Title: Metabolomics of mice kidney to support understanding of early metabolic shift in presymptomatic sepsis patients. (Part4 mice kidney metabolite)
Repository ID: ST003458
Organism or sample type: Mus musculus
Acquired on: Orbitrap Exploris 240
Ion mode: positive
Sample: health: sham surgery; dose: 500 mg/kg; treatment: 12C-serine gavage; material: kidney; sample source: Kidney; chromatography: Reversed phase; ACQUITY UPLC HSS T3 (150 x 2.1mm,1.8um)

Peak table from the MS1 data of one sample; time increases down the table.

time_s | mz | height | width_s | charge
431 | 777.643 | 1.0e6 | 3 | -
431 | 699.781 | 1.0e6 | 3 | -
431 | 733.063 | 9.2e5 | 3 | -
431 | 767.077 | 7.0e5 | 3 | 3
431 | 109.101 | 5.8e5 | 5 | -
431 | 151.112 | 4.4e5 | 4 | -
431 | 725.405 | 4.1e5 | 3 | -
431 | 850.446 | 3.8e5 | 5 | -
431 | 223.131 | 3.7e5 | 3 | -
431 | 843.222 | 1.7e6 | 3 | -
431 | 711.089 | 1.6e6 | 3 | -
431 | 842.970 | 1.6e6 | 3 | -
431 | 789.874 | 1.5e6 | 3 | -
431 | 344.255 | 1.5e6 | 3 | -
431 | 710.888 | 1.3e6 | 3 | -
431 | 710.988 | 1.2e6 | 3 | -
431 | 672.183 | 1.1e6 | 3 | -
431 | 842.721 | 1.0e6 | 3 | -
431 | 733.173 | 9.5e5 | 3 | -
431 | 790.209 | 9.2e5 | 5 | -
431 | 803.265 | 8.0e5 | 3 | 3
431 | 688.801 | 7.9e5 | 3 | -
431 | 888.488 | 6.1e5 | 7 | -
431 | 710.789 | 5.4e5 | 5 | -
431 | 821.761 | 4.4e5 | 3 | -
431 | 777.756 | 4.4e5 | 3 | -
432 | 672.584 | 1.7e6 | 4 | -
432 | 789.985 | 1.7e6 | 3 | -
432 | 839.976 | 1.5e6 | 4 | 2
432 | 672.784 | 1.3e6 | 3 | -
432 | 711.188 | 1.3e6 | 3 | -
432 | 789.764 | 1.2e6 | 3 | 3
432 | 711.289 | 9.8e5 | 3 | -
432 | 790.319 | 6.2e5 | 3 | -
432 | 560.654 | 6.1e5 | 3 | -
432 | 560.488 | 6.0e5 | 3 | -
432 | 689.385 | 5.9e5 | 2 | -
432 | 857.734 | 4.9e5 | 3 | -
432 | 888.738 | 4.0e5 | 5 | -
432 | 873.459 | 3.6e5 | 7 | -
433 | 630.525 | 1.8e6 | 3 | 3
433 | 945.536 | 1.7e6 | 3 | -
433 | 945.283 | 1.7e6 | 3 | 2
433 | 756.229 | 1.7e6 | 3 | 1
433 | 562.571 | 1.5e6 | 3 | -
433 | 619.343 | 1.3e6 | 3 | 2
433 | 758.401 | 1.3e6 | 3 | -
433 | 630.359 | 1.3e6 | 3 | 3
433 | 771.206 | 1.3e6 | 3 | -
433 | 770.256 | 1.2e6 | 3 | -
433 | 858.237 | 1.2e6 | 3 | -
433 | 771.405 | 1.2e6 | 3 | -
433 | 857.985 | 1.1e6 | 4 | -
433 | 758.501 | 1.1e6 | 3 | -
433 | 770.090 | 1.1e6 | 3 | 3
433 | 758.301 | 1.0e6 | 3 | -
433 | 842.668 | 9.6e5 | 2 | -
433 | 758.602 | 8.8e5 | 3 | -
433 | 537.820 | 8.1e5 | 3 | -
433 | 771.302 | 7.6e5 | 5 | -
433 | 686.792 | 7.5e5 | 3 | -
433 | 924.110 | 7.4e5 | 3 | -
433 | 888.608 | 7.2e5 | 3 | -
433 | 686.591 | 7.1e5 | 3 | -
433 | 842.443 | 6.7e5 | 3 | 3
433 | 794.414 | 6.2e5 | 3 | -
433 | 833.052 | 5.1e5 | 3 | -
433 | 686.992 | 4.2e5 | 3 | -
433 | 273.167 | 4.1e5 | 3 | -
433 | 847.600 | 4.0e5 | 3 | -
433 | 117.091 | 2.6e5 | 4 | -
433 | 825.212 | 9.2e5 | 3 | 2
433 | 825.466 | 8.7e5 | 3 | -
433 | 562.321 | 8.6e5 | 3 | 2
433 | 830.456 | 8.3e5 | 5 | -
433 | 830.252 | 8.0e5 | 5 | -
433 | 783.114 | 8.0e5 | 3 | -
433 | 770.591 | 6.0e5 | 3 | -
433 | 784.614 | 5.0e5 | 5 | -
433 | 757.085 | 3.7e5 | 3 | 3
434 | 869.347 | 1.7e6 | 4 | 3
434 | 783.014 | 1.6e6 | 3 | -
434 | 782.314 | 1.3e6 | 3 | -
434 | 869.793 | 1.2e6 | 3 | -
434 | 869.236 | 1.2e6 | 3 | 3
434 | 177.112 | 1.1e6 | 3 | -
434 | 103.039 | 1.1e6 | 3 | -
434 | 199.094 | 1.0e6 | 3 | -
434 | 279.063 | 9.7e5 | 3 | -
434 | 573.338 | 7.9e5 | 3 | -
434 | 849.016 | 7.7e5 | 2 | -
434 | 869.123 | 7.3e5 | 3 | -
434 | 848.873 | 6.3e5 | 6 | -
434 | 689.395 | 6.3e5 | 3 | 3
434 | 711.650 | 6.2e5 | 3 | -
434 | 784.914 | 6.1e5 | 3 | -
434 | 777.943 | 5.8e5 | 3 | -
434 | 584.330 | 5.1e5 | 3 | -
434 | 330.239 | 5.0e5 | 3 | -
434 | 711.557 | 4.8e5 | 5 | -
